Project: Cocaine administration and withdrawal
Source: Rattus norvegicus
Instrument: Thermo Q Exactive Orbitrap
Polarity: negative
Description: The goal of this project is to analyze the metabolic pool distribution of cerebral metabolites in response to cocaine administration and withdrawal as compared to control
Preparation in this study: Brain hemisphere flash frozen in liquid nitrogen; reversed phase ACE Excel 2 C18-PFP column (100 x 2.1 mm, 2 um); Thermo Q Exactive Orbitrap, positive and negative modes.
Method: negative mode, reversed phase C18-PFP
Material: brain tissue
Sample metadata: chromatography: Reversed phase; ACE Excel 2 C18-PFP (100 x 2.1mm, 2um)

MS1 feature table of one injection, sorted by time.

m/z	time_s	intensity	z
147.0	36	1.8e6	1
129.0	36	3.5e5	1
356.9	36	1.7e5	1
259.0	36	1.7e5	1
343.0	36	1.6e5	-
103.0	36	1.1e5	-
133.0	36	1.0e5	1
117.0	36	9.4e4	1
440.6	36	8.4e4	-
101.0	36	8.0e4	-
454.7	36	7.5e4	-
464.6	36	6.7e4	-
244.9	36	6.6e4	-
96.9	36	1.0e6	-
171.0	36	7.9e5	1
268.9	36	7.3e5	1
292.9	36	5.7e5	-
366.7	36	3.8e5	1
397.9	36	1.6e5	-
390.7	36	1.5e5	-
145.0	36	8.6e4	-
176.9	36	8.4e4	-
161.0	36	6.9e4	-
300.1	36	2.1e5	1
188.1	36	6.6e4	1
174.1	36	6.4e4	-
244.0	37	3.0e5	-
430.9	37	1.2e5	-
238.0	37	1.1e5	-
333.1	37	2.5e6	1
146.0	37	2.4e6	-
258.0	37	2.3e5	-
102.0	37	2.1e5	-
132.0	37	1.6e5	-
140.0	37	1.3e5	1
128.0	37	1.2e5	-
289.1	37	7.7e4	-
218.0	38	7.6e4	-
328.9	38	7.5e4	-
308.1	38	7.2e4	1
195.0	38	2.1e6	1
165.0	38	2.4e5	-
135.0	38	1.5e5	-
89.0	39	1.5e6	1
124.0	39	5.2e5	1
104.0	39	2.2e5	-
245.0	39	1.8e5	1
236.1	39	9.4e4	1
214.1	40	8.1e5	1
88.0	40	4.2e5	-
145.1	40	1.7e5	-
291.1	40	6.4e4	-
118.0	40	6.3e5	-
393.9	40	1.1e5	1
400.9	40	8.6e4	1
304.1	40	8.2e4	-
298.0	40	3.1e5	1
305.1	40	2.1e5	1
268.0	40	1.0e5	-
117.0	40	7.8e4	-
318.0	40	7.8e4	-
269.1	40	6.4e4	-
179.0	41	1.9e6	1
186.0	41	7.8e5	1
185.1	41	2.9e5	-
373.1	41	1.8e5	1
161.0	41	1.6e5	1
365.2	41	1.3e5	-
404.0	41	1.1e5	1
184.1	41	8.3e4	-
286.1	41	6.6e4	-
366.0	41	4.8e5	1
359.0	41	3.6e5	1
325.0	41	2.4e5	1
119.1	41	2.4e5	1
332.2	41	1.6e5	-
101.0	41	1.5e5	1
113.1	41	1.5e5	1
396.9	41	1.2e5	1
358.3	41	8.9e4	-
143.0	41	8.7e4	-
372.1	41	7.2e4	-
388.1	41	6.8e4	-
351.1	42	1.3e5	-
175.1	42	8.0e4	-
250.1	42	6.7e4	-
164.1	42	2.6e5	-
344.0	42	2.4e5	1
86.9	42	1.5e5	-
308.1	42	1.3e5	1
353.1	42	8.0e4	-
315.1	42	7.1e4	-
155.0	42	6.1e5	1
128.0	42	4.7e5	-
376.1	42	1.5e5	1
347.0	42	7.5e4	1
173.1	43	3.7e5	-
357.0	43	8.9e4	-
167.0	43	5.2e6	1
335.0	43	1.6e6	1
